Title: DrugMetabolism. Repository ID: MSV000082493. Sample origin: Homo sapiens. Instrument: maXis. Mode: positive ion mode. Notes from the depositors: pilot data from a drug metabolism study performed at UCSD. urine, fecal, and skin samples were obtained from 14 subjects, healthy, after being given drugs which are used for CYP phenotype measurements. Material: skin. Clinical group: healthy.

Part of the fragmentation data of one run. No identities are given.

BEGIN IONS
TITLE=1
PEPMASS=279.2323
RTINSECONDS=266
81.0654 39
82.0711 8
93.0663 12
95.0820 37
109.0963 25
121.0619 10
121.0958 11
123.1143 31
125.0963 9
133.0981 15
139.1128 8
151.1437 12
159.1125 11
172.9029 8
173.1302 19
176.1520 10
180.1437 9
181.1208 11
184.0913 8
195.1371 11
205.1554 15
209.1511 11
243.2136 14
258.1492 14
262.2260 8
277.0180 8
277.2198 15
279.2349 100
END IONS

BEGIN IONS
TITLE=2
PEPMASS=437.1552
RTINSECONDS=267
91.0506 9
125.0928 9
141.1228 8
149.0592 10
151.1448 11
152.0654 9
157.0891 9
189.1262 8
221.0350 8
232.1302 8
233.0839 8
251.1271 9
267.2426 9
293.2018 10
298.0649 8
315.0987 8
315.1288 7
317.1905 11
369.1999 8
373.1746 9
396.1822 8
404.3062 8
405.2151 8
420.3347 8
424.2109 9
435.2697 29
435.3331 8
437.1594 100
END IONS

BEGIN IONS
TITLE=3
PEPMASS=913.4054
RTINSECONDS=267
176.1029 5
184.1003 5
216.0880 6
227.1289 5
251.1996 6
257.1482 5
271.1701 5
295.1571 6
339.1961 6
415.2327 7
425.1646 6
459.7775 7
529.2422 6
554.3499 5
555.7693 6
578.9390 7
584.2218 8
641.2777 6
664.7988 5
706.2947 5
757.3222 5
853.3755 16
900.3509 5
910.3397 6
910.5269 8
911.4188 9
911.5740 6
913.4020 100
END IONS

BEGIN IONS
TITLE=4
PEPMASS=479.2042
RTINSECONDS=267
111.0617 2
111.1061 2
113.1274 2
125.0937 2
133.0811 2
133.0962 2
157.0845 2
167.1156 2
196.0927 2
209.0674 2
215.0664 3
221.1457 3
294.2217 2
319.2185 2
363.1894 3
369.1708 2
436.1457 2
442.6726 2
459.3009 2
461.2976 2
462.3504 2
476.2544 2
476.2891 3
476.9370 2
477.2371 5
477.2807 6
477.3708 2
479.2036 100
END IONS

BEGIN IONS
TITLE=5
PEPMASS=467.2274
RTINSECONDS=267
118.9948 9
125.0571 7
149.0580 7
166.1282 9
201.1736 9
211.1707 7
212.9152 7
229.1100 7
233.2185 8
261.0993 7
287.1516 8
293.1451 7
294.1401 8
295.2302 7
297.0652 7
309.3578 10
327.2004 7
328.2124 10
341.1425 10
407.2096 22
410.1864 9
413.2656 10
435.1899 7
448.6973 12
464.2453 7
464.3056 7
465.3061 8
467.2237 100
END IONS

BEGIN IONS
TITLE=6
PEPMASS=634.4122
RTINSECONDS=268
112.0724 5
142.0829 12
144.0771 5
154.0819 15
155.0875 8
172.0786 6
182.0868 5
277.2148 6
317.2116 5
318.2390 5
337.1008 18
337.1946 6
365.1371 100
366.1410 21
424.3469 10
436.3482 7
454.3526 78
455.3498 7
456.3548 6
472.3661 11
507.2914 6
587.9862 7
616.4067 6
617.4213 7
631.3707 11
631.8821 5
632.3810 27
632.8725 18
END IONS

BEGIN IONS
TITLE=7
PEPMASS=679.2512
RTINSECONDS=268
337.1045 100
337.1996 4
338.1078 19
339.1096 3
365.1367 64
366.1420 15
367.1491 2
676.4046 6
676.8994 3
677.3999 2
END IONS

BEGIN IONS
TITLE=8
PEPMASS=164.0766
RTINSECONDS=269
105.0287 100
106.0328 19
107.0319 2
164.0774 36
END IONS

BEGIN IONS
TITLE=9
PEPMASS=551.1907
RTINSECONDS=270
89.0518 2
105.0301 4
133.0826 5
149.0571 100
150.0615 8
193.0858 23
194.0893 6
204.7853 2
307.0990 3
338.1096 3
341.0974 5
351.1404 3
366.1469 2
385.1414 3
487.2639 2
537.5369 3
548.3082 2
548.3782 7
549.3212 3
549.3732 5
END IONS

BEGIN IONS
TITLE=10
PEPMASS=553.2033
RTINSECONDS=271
124.0766 2
133.0878 1
149.0568 5
155.0954 1
163.0762 1
164.1010 1
166.0880 1
177.1095 2
191.1054 1
193.0833 4
239.0913 1
245.1380 1
291.2280 1
333.0947 5
334.0962 1
341.0958 1
431.1661 1
437.2572 1
451.2288 1
493.2442 1
550.0654 3
550.3376 2
550.5663 1
550.6274 1
551.3210 22
551.5692 12
551.6553 9
553.2050 100
END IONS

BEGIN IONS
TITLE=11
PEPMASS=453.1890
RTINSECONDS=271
113.0916 1
142.0902 1
154.9290 1
163.1368 3
195.1371 2
196.0887 2
205.1235 2
214.1151 1
228.1269 1
229.0795 1
229.1405 1
229.1577 1
234.1734 2
243.1109 1
265.2230 1
287.0500 1
308.1253 1
316.0360 1
334.2120 1
361.2554 1
390.1955 1
423.2707 2
432.3076 1
434.3160 1
450.7501 3
451.1733 2
451.2817 2
453.1889 100
END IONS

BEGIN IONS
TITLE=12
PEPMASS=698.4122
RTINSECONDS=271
89.0584 3
133.0821 6
134.0870 2
144.0731 5
155.0961 3
166.0887 6
177.1100 6
188.1005 7
199.1304 2
209.1157 2
210.1107 2
221.1241 2
232.1274 3
247.2038 3
279.8367 2
287.1444 2
291.2341 2
355.2306 2
399.1783 5
495.2572 2
496.2647 2
690.7454 3
695.3928 3
695.4404 3
696.0679 4
696.4050 11
696.7589 18
698.4100 100
END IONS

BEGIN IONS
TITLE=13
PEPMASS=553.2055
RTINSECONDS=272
89.0533 2
106.0449 1
133.0852 2
155.0975 1
166.0884 1
177.1096 2
188.1042 2
221.1394 1
227.1268 1
243.1512 1
255.2356 1
333.0955 5
333.2181 1
334.0942 1
388.3062 3
389.3094 1
431.1687 1
495.2584 1
544.3214 1
550.0563 1
550.3156 2
550.3528 1
550.6396 1
550.8313 1
551.3210 17
551.5708 4
551.6561 7
553.2044 100
END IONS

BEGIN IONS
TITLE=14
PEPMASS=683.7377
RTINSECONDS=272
85.0944 3
133.0827 5
144.0731 3
155.0987 2
166.0905 3
177.1103 4
188.1023 2
199.1227 2
221.1368 2
247.2083 2
289.1946 3
291.2341 3
337.1037 8
338.1060 9
339.1142 2
365.1375 14
366.1398 15
367.1441 4
407.2006 3
451.2256 2
676.3966 3
680.4046 2
680.4608 4
681.3970 13
681.4530 2
681.7396 14
682.0878 14
683.7344 100
END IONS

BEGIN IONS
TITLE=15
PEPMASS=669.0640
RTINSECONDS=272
85.0970 2
89.0537 3
133.0827 7
144.0724 1
147.0780 1
166.0868 5
177.1095 5
188.1006 2
199.1249 3
210.1175 3
221.1349 3
247.2048 1
291.2332 2
333.2185 1
355.2316 3
362.2265 2
365.1353 2
407.2005 3
421.2627 1
495.2535 1
539.2751 1
661.7267 2
665.4171 2
665.7473 2
666.7175 9
667.0646 15
667.4014 10
669.0590 100
END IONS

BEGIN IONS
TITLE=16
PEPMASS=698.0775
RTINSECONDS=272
89.0551 4
124.0794 4
133.0831 8
163.0728 12
175.0934 3
177.1127 7
188.0986 6
210.1140 5
221.1137 3
232.1282 3
333.2169 4
335.1683 8
353.1752 11
355.2322 3
365.1325 3
407.2011 3
421.2780 3
596.2070 3
600.9972 4
677.3195 5
689.3839 3
691.0879 4
695.3221 11
695.4148 5
696.0601 7
696.3307 6
696.4268 20
698.0725 100
END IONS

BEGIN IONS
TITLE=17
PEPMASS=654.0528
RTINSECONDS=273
85.0953 3
87.0399 3
89.0542 8
124.0774 5
131.0672 2
133.0835 9
155.0979 5
166.0876 4
177.1127 11
188.1064 2
199.1273 2
210.1158 5
221.1377 3
232.1297 3
247.2039 3
248.1334 2
265.1655 3
309.1952 2
311.7067 2
353.1794 2
355.7325 2
407.2018 3
451.2328 4
495.2562 3
646.7243 2
652.0360 16
652.3859 20
654.0494 100
END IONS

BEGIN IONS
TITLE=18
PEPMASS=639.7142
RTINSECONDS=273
85.0940 3
89.0541 9
121.0615 2
124.0767 4
133.0831 16
144.0731 6
146.0923 3
155.0954 4
163.0730 4
165.0889 3
166.0881 6
177.1103 8
210.1129 2
221.1361 3
232.1253 3
247.2074 2
254.1403 3
291.2315 6
311.2016 4
407.2053 5
437.2402 2
451.2255 3
632.0485 2
636.4381 4
637.3674 21
637.7068 26
638.0483 16
639.7093 100
END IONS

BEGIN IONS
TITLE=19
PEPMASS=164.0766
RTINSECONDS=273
105.0294 100
106.0315 11
164.0768 34
END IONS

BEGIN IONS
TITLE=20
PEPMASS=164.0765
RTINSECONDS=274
105.0292 100
106.0328 15
164.0761 45
END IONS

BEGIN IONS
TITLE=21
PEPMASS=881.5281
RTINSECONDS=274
89.0552 1
133.0817 3
146.0918 1
166.0881 1
177.1105 2
210.1177 1
211.1302 1
221.1389 1
232.1294 1
243.1532 1
247.2028 1
265.1629 1
291.2338 2
309.1935 1
355.2342 1
495.2572 1
838.4810 1
838.9681 1
848.5300 1
849.0286 1
870.5322 1
878.5161 4
879.0370 8
879.5464 8
881.5250 100
END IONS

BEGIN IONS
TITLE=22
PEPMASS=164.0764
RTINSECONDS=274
105.0291 100
106.0320 10
164.0762 39
END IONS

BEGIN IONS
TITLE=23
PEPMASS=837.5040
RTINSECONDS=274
87.0383 1
89.0548 1
127.1470 1
131.0671 1
133.0831 4
155.0961 1
166.0864 1
175.0937 1
177.1111 3
188.1024 1
199.1220 1
221.1367 2
243.1472 1
247.2055 2
265.1657 1
291.2293 2
292.2352 1
335.2569 1
407.2025 1
495.2553 1
794.4496 1
804.9977 1
805.4952 1
827.0051 1
834.4863 5
835.0151 11
835.5214 11
837.4984 100
END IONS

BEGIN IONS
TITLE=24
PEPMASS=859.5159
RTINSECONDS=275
89.0549 1
133.0824 5
155.0962 1
165.0858 1
166.0867 1
177.1110 4
193.1203 1
210.1187 1
221.1369 2
243.1467 1
247.2029 2
265.1640 1
291.2308 2
311.2034 1
335.2581 1
451.2284 1
495.2572 1
683.9054 1
816.4554 1
826.5131 1
827.0046 2
827.5137 1
855.5822 1
856.5062 4
856.5834 1
857.0303 10
857.5335 12
859.5120 100
END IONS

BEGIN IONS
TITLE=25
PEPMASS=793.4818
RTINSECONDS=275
87.0392 1
89.0548 5
124.0775 1
131.0672 2
133.0830 6
144.0739 1
155.0957 1
166.0894 1
175.0961 1
177.1109 5
178.1147 1
199.1242 1
221.1366 3
243.1510 1
247.2039 2
265.1642 2
273.2196 1
287.1799 1
291.2320 3
292.2352 1
335.2585 1
407.2072 1
750.4199 1
760.9671 1
790.4661 7
790.9847 11
791.4958 10
793.4741 100
END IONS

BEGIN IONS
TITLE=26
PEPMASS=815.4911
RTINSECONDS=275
89.0550 3
124.0775 1
131.0668 1
133.0829 7
144.0759 1
155.0972 1
175.0947 1
177.1093 5
188.1015 1
199.1249 1
221.1378 3
232.1324 1
243.1512 3
247.2076 2
265.1639 2
287.1823 1
291.2319 3
292.2354 1
407.2049 1
495.2612 1
772.4330 1
782.4792 1
782.9864 1
783.4906 1
812.4825 6
813.0005 13
813.5092 11
815.4854 100
END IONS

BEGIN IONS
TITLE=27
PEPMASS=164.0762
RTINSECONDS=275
105.0291 100
106.0328 13
164.0768 35
END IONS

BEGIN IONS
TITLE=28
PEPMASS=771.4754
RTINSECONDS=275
87.0393 10
89.0552 46
124.0771 16
127.1449 8
131.0674 16
133.0824 76
144.0744 9
146.0944 10
155.0963 19
165.0886 9
166.0882 13
175.0949 14
177.1108 68
190.1176 9
199.1240 20
210.1140 10
221.1362 35
243.1517 30
247.2056 29
265.1642 20
273.2181 8
287.1809 14
291.2319 46
309.1914 11
335.2598 16
768.4522 60
768.9742 100
769.4804 92
END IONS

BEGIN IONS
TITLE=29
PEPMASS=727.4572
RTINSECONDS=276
85.0960 14
87.0389 20
89.0548 49
124.0782 20
127.1448 14
131.0674 18
133.0830 100
146.0917 12
155.0983 24
165.0883 21
168.1059 13
175.0955 9
177.1106 93
178.1138 10
199.1242 49
221.1377 64
243.1517 48
247.2043 25
265.1647 38
287.1780 12
291.2331 45
292.2366 12
309.1916 14
335.2589 17
664.4017 10
724.4254 47
724.9529 94
725.4558 68
END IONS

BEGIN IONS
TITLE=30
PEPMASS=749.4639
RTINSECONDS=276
85.0952 9
87.0383 9
89.0549 45
121.0599 14
124.0778 11
127.1444 12
131.0658 11
133.0828 89
155.0970 13
165.0879 13
166.0878 10
175.0958 13
177.1100 59
199.1268 24
221.1363 37
243.1521 24
247.2045 22
265.1636 24
273.2217 9
287.1777 10
291.2314 44
292.2334 8
309.1895 13
335.2597 13
738.4634 10
746.4406 52
746.9642 100
747.4686 82
END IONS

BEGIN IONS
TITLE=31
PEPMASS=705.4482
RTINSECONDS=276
133.0827 2
365.1365 100
366.1397 20
END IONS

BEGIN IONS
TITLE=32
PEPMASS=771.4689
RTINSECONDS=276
87.0388 1
89.0554 4
124.0782 1
133.0831 7
146.0899 1
155.0966 1
165.0904 1
166.0901 1
175.0932 2
177.1104 8
178.1169 1
188.1008 1
199.1261 2
221.1372 5
243.1519 2
247.2059 2
254.1401 1
265.1653 1
287.1768 1
291.2306 3
292.2341 1
365.1360 1
738.9570 1
760.4677 1
768.4537 5
768.9829 10
769.4842 12
771.4600 100
END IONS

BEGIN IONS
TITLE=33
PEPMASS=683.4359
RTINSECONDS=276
87.0387 13
89.0544 52
121.0616 12
124.0777 16
131.0678 13
133.0831 100
134.0854 10
146.0931 10
155.0967 22
165.0891 17
168.1058 10
175.0953 14
177.1102 62
199.1246 40
221.1389 53
243.1530 20
247.2039 24
265.1652 25
287.1808 9
291.2322 38
292.2345 11
365.1403 10
366.1389 10
672.4127 9
680.4011 23
680.9235 43
681.4297 38
681.9335 19
END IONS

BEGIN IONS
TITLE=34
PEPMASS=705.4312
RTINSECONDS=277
89.0548 4
133.0823 7
177.1108 6
199.1252 3
221.1376 4
243.1511 3
247.2041 2
265.1641 3
291.2327 3
365.1363 100
366.1398 20
702.4144 3
702.9418 10
703.4439 8
705.4215 83
END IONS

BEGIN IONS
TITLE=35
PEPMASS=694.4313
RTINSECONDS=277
87.0398 21
89.0555 50
133.0827 100
144.0747 30
166.0876 43
177.1111 46
188.1024 37
210.1171 39
221.1367 25
232.1290 29
247.2053 35
254.1427 31
276.1551 24
289.1904 23
291.2321 64
298.1689 21
311.2031 29
333.2147 32
333.7184 16
377.2430 19
407.2048 29
451.2307 42
495.2567 16
631.3608 21
691.3985 39
691.8977 37
692.3936 18
694.4308 52
END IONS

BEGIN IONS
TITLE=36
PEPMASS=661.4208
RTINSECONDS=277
85.0970 9
87.0388 15
89.0547 66
102.0630 10
121.0623 22
124.0767 18
127.1454 10
131.0658 13
133.0826 100
146.0910 11
147.0774 9
155.0967 26
165.0885 19
175.0960 11
177.1103 94
199.1249 29
221.1372 56
243.1515 28
247.2057 25
265.1660 26
291.2321 42
292.2363 13
365.1386 22
650.9033 11
658.3857 30
658.9163 84
659.4164 51
659.9161 19
END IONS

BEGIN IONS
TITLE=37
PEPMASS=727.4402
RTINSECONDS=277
85.0957 1
89.0548 4
121.0606 1
124.0777 1
131.0677 1
133.0830 7
146.0919 1
155.0963 1
165.0877 2
177.1094 7
188.1023 1
210.1185 1
221.1387 4
243.1509 1
247.2057 2
254.1444 1
265.1632 2
283.1759 1
291.2325 4
292.2317 1
335.2563 1
451.2242 1
495.2594 1
694.9383 1
724.4292 4
724.9553 13
725.4579 10
727.4346 100
END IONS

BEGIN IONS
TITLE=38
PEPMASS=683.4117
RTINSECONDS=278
87.0390 1
89.0544 4
121.0607 1
124.0770 1
133.0826 6
146.0912 1
155.0948 1
165.0885 1
177.1101 3
188.1021 1
199.1233 1
221.1362 2
243.1514 2
247.2060 2
265.1638 2
291.2304 2
292.2357 1
311.2031 1
365.1337 1
366.1419 1
407.2016 1
451.2339 1
672.4145 1
672.9225 1
680.3996 2
680.9283 9
681.4325 6
683.4081 100
END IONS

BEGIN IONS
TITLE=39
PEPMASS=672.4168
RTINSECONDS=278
85.0958 20
89.0548 76
133.0829 96
144.0741 35
165.0894 29
166.0879 38
175.0947 20
177.1097 61
188.1031 47
210.1150 34
221.1374 20
232.1267 42
247.2047 33
254.1410 29
276.1547 24
289.1879 21
291.2293 68
311.2020 30
333.2163 42
355.2287 21
407.2049 27
451.2335 25
495.2547 17
668.8848 31
669.3846 100
669.8844 43
670.3815 23
672.4145 49
END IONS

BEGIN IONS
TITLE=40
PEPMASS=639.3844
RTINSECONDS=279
85.0967 1
89.0551 3
102.0638 1
133.0825 5
144.0734 1
146.0899 1
147.0787 1
155.0975 1
165.0886 1
166.0878 1
175.0909 1
177.1100 3
199.1240 1
221.1368 2
232.1272 1
243.1517 1
247.2059 1
291.2314 2
495.2593 1
565.3212 1
576.3461 1
606.3768 1
628.3931 1
628.8873 1
636.3745 4
636.9017 4
637.4061 4
639.3823 100
END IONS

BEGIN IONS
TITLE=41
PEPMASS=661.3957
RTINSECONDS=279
87.0385 1
89.0547 3
121.0610 1
124.0759 1
131.0649 1
133.0832 6
144.0742 1
155.0968 2
166.0877 2
175.0951 1
177.1090 4
199.1245 2
210.1156 1
221.1360 2
243.1546 1
247.2061 2
265.1633 1
291.2316 2
311.2005 1
451.2316 1
650.3975 1
650.9019 1
658.3902 3
658.7238 1
658.9150 8
659.0593 2
659.4184 6
661.3951 100
END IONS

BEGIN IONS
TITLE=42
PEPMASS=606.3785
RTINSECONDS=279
85.0955 31
89.0546 100
131.0690 19
133.0827 80
144.0727 28
166.0882 67
177.1112 42
188.1018 48
210.1183 25
221.1353 30
232.1294 36
247.2069 28
254.1422 36
276.1550 36
289.1920 29
291.2317 64
311.2056 27
333.2210 18
355.2313 19
407.2023 40
451.2320 59
495.2559 29
543.3072 37
602.8474 36
603.3456 54
603.3994 19
603.8466 31
604.3422 28
END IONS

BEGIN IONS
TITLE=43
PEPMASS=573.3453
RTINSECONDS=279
85.0968 1
87.0398 1
89.0543 3
121.0602 2
124.0786 1
127.1446 1
133.0829 7
155.0975 3
165.0896 1
166.0887 1
168.1039 1
177.1107 5
199.1238 3
221.1377 2
243.1521 2
247.2044 1
265.1631 1
291.2322 2
335.2551 1
499.2844 1
562.3525 1
562.8526 1
570.3334 4
570.6736 1
570.8541 4
571.0015 1
571.3644 3
573.3428 100
END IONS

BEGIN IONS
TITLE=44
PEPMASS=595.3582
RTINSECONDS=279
85.0958 1
87.0387 1
89.0545 4
121.0599 1
124.0779 1
127.1434 1
133.0826 6
144.0771 1
146.0902 1
165.0888 1
166.0886 1
175.0953 1
177.1099 4
188.1031 1
199.1246 2
209.1157 1
210.1165 1
221.1371 2
243.1503 1
247.2064 2
265.1657 1
291.2323 2
584.3650 1
584.8626 1
592.3476 2
592.8737 4
593.3815 3
595.3561 100
END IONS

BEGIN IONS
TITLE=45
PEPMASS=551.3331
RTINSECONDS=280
85.0961 2
87.0389 1
89.0544 4
102.0639 1
121.0616 2
124.0778 1
127.1452 1
133.0823 7
146.0919 1
155.0964 2
165.0882 2
177.1100 5
199.1236 3
209.1137 1
210.1148 1
221.1381 2
243.1515 1
247.2047 2
265.1719 1
291.2310 2
477.2725 1
477.7705 1
540.3403 1
540.8336 1
548.3235 3
548.8306 2
549.3445 2
551.3301 100
END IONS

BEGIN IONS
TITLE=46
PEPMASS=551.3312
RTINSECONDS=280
85.0965 2
89.0552 5
121.0610 1
124.0779 1
127.1456 1
133.0825 7
146.0930 1
155.0964 3
165.0870 2
168.1082 1
175.0966 1
177.1098 7
199.1244 2
209.1150 1
210.1154 1
221.1376 3
232.1289 1
243.1535 1
247.2040 1
265.1645 1
291.2322 2
540.3400 2
540.8397 2
548.3218 3
548.8306 3
548.8477 3
549.3556 3
551.3306 100
END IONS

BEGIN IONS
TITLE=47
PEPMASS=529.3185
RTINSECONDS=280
85.0964 2
89.0546 8
102.0641 2
121.0600 3
124.0770 3
127.1428 1
131.0657 1
133.0838 6
134.0860 1
144.0760 1
155.0966 2
165.0880 2
168.1038 1
177.1105 4
183.1770 1
199.1229 4
210.1166 2
221.1370 3
247.2053 2
265.1622 1
291.2302 1
451.2270 1
518.3301 1
526.3120 3
526.6391 1
526.8123 3
527.3139 2
529.3174 100
END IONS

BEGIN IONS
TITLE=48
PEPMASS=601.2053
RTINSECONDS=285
85.0965 1
89.0545 2
133.0831 2
163.0740 1
165.0898 1
177.1105 2
233.0785 4
234.0853 1
243.1525 1
261.1072 1
265.1647 1
305.2455 1
365.1378 1
381.0963 6
382.0981 2
479.1645 1
480.1787 1
563.3560 1
583.4415 1
591.3665 1
591.8770 1
597.3863 1
598.3835 1
598.4456 1
598.6517 1
599.3474 1
599.4116 1
601.2040 100
END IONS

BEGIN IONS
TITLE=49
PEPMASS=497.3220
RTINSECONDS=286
80.0490 1
85.0955 1
89.0545 8
99.1113 1
102.0661 2
113.1284 1
124.0785 3
125.1315 1
131.0642 1
133.0825 10
144.0766 1
155.0993 2
166.0882 1
177.1100 7
188.1007 1
199.1262 1
221.1421 1
315.2897 1
323.2304 1
327.2021 3
395.2289 2
477.3080 1
486.3289 1
494.3203 2
494.8142 2
495.3172 3
495.3840 4
497.3195 100
END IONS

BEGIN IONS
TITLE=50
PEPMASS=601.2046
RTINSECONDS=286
89.0541 1
133.0814 2
177.1083 1
233.0777 3
234.0781 1
381.0930 5
382.1022 1
479.1634 4
480.1698 1
583.4404 1
598.3957 1
599.3566 1
599.3996 1
601.2050 100
END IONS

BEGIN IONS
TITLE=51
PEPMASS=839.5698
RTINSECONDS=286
835.6085 1
836.6254 1
837.4953 1
839.5696 100
END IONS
